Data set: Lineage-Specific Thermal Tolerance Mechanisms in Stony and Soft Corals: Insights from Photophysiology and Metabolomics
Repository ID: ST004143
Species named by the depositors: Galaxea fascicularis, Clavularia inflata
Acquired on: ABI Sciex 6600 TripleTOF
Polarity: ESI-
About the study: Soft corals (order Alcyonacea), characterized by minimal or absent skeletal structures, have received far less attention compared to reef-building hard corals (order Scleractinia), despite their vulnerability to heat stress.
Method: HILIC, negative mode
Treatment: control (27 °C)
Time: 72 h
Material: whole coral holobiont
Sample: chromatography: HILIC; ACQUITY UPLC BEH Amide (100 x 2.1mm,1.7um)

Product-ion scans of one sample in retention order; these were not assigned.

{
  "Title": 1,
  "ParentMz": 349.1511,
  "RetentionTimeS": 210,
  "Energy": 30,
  "x": [61.987, 127.087, 127.095, 128.066, 171.077, 172.974, 224.106],
  "ab": [80, 517, 115, 115, 999, 268, 457]
}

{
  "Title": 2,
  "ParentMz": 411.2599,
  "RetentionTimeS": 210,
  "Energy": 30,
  "x": [59.013, 253.082, 253.109, 290.907, 411.256],
  "ab": [252, 522, 522, 373, 999]
}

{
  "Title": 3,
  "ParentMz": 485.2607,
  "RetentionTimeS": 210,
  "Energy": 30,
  "x": [110.026, 130.088, 131.064, 201.023, 201.037, 202.105, 243.139, 256.156, 271.206, 300.155, 300.176, 343.033, 371.187, 485.260],
  "ab": [25, 34, 13, 42, 5, 55, 58, 47, 6, 83, 6, 21, 36, 999]
}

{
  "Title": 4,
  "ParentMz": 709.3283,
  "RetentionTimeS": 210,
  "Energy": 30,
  "x": [249.177, 250.189, 251.203, 259.088, 397.136, 398.119, 398.140, 399.137, 415.140, 417.142, 649.330, 673.325, 673.342, 709.319],
  "ab": [39, 52, 81, 49, 945, 24, 114, 114, 237, 67, 249, 32, 48, 999]
}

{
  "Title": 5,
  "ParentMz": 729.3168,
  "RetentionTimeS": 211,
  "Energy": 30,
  "x": [666.317, 669.296],
  "ab": [59, 999]
}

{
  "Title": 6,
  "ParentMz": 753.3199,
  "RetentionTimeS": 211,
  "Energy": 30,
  "x": [80.919, 437.108, 693.306],
  "ab": [123, 999, 719]
}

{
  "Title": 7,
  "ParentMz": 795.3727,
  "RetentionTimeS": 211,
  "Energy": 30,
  "x": [61.991, 141.022, 675.336, 675.369, 735.273],
  "ab": [132, 238, 521, 999, 91]
}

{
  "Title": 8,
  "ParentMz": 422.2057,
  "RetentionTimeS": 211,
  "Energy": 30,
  "x": [59.014, 221.001],
  "ab": [86, 999]
}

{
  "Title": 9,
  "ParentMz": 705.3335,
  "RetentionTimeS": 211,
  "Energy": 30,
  "x": [235.083, 247.179, 275.206, 397.133, 397.154, 415.142, 645.307],
  "ab": [33, 189, 100, 999, 102, 412, 372]
}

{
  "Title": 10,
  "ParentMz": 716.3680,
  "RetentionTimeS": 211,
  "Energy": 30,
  "x": [61.989, 397.135, 415.150, 673.361],
  "ab": [697, 999, 409, 87]
}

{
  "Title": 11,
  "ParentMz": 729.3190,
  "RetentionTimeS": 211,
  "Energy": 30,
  "x": [437.115, 669.294, 669.315],
  "ab": [156, 999, 967]
}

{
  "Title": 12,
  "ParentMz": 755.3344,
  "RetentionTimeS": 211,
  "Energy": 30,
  "x": [419.115, 437.108, 438.105, 439.089, 695.270, 695.315, 695.343],
  "ab": [60, 61, 46, 61, 77, 999, 134]
}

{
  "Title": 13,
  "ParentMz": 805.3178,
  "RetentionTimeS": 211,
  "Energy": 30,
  "x": [685.291, 695.326],
  "ab": [999, 230]
}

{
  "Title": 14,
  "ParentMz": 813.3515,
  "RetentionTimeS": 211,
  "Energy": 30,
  "x": [141.017, 397.122, 437.096, 437.119, 437.145, 693.294, 693.327, 795.249],
  "ab": [218, 339, 109, 301, 328, 999, 344, 443]
}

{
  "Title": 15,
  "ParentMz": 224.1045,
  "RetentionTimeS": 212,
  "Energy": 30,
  "x": [61.987],
  "ab": [999]
}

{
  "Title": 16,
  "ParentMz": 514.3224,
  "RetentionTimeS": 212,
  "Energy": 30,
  "x": [186.123, 339.191, 470.296, 470.311],
  "ab": [109, 184, 999, 130]
}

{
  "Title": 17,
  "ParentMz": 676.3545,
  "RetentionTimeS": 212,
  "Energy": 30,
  "x": [275.197, 277.211, 539.322, 584.373, 598.387],
  "ab": [357, 478, 999, 693, 526]
}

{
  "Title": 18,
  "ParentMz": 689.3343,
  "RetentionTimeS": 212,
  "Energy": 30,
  "x": [397.132, 689.341],
  "ab": [999, 810]
}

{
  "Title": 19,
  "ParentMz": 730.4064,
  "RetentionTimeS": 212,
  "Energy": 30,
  "x": [61.990, 594.279, 669.311, 670.304, 670.335, 700.403, 730.397],
  "ab": [53, 164, 130, 283, 130, 133, 999]
}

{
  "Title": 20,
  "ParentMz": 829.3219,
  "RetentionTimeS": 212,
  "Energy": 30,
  "x": [453.091, 513.095, 513.119, 709.251, 769.250],
  "ab": [690, 163, 816, 192, 999]
}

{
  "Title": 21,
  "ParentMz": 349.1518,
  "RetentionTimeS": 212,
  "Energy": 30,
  "x": [40.020, 41.999, 127.090, 171.077, 224.104, 248.976, 270.923, 312.941],
  "ab": [69, 127, 308, 999, 719, 637, 144, 193]
}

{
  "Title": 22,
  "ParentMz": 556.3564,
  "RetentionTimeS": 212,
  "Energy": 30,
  "x": [168.038, 414.976, 482.320, 496.003],
  "ab": [73, 115, 999, 100]
}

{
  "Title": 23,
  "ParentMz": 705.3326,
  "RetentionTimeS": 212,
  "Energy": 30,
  "x": [179.056, 235.082, 247.169, 287.080, 397.133, 415.143, 596.289, 645.300, 645.327],
  "ab": [29, 33, 219, 59, 999, 327, 21, 122, 66]
}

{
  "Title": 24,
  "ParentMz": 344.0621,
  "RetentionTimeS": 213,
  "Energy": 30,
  "x": [59.016, 60.019, 115.002, 157.030, 158.041, 201.033, 202.028],
  "ab": [999, 179, 248, 217, 218, 901, 862]
}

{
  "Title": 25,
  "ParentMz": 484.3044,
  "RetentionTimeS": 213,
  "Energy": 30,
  "x": [130.085, 140.015, 484.307],
  "ab": [50, 39, 999]
}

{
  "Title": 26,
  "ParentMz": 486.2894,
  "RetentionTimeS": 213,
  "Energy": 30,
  "x": [130.087, 143.119, 201.013, 201.028, 202.027, 243.140, 244.130, 257.157, 257.174, 293.179, 300.155, 301.158],
  "ab": [253, 89, 315, 525, 999, 346, 925, 178, 237, 633, 897, 385]
}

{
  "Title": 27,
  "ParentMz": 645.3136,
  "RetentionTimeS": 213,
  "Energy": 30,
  "x": [235.078, 247.177, 397.136, 415.148, 525.194, 626.951],
  "ab": [85, 263, 999, 468, 96, 70]
}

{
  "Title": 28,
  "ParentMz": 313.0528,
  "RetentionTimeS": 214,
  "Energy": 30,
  "x": [258.927],
  "ab": [999]
}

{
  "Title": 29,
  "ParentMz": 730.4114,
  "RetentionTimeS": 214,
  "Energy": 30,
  "x": [430.248, 658.486, 670.315, 686.476, 686.501, 700.370, 700.388, 700.415, 730.412],
  "ab": [6, 24, 103, 24, 24, 49, 41, 28, 999]
}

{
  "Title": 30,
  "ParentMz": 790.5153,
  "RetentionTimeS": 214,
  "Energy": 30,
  "x": [670.268, 670.315, 730.310, 790.521],
  "ab": [14, 75, 14, 999]
}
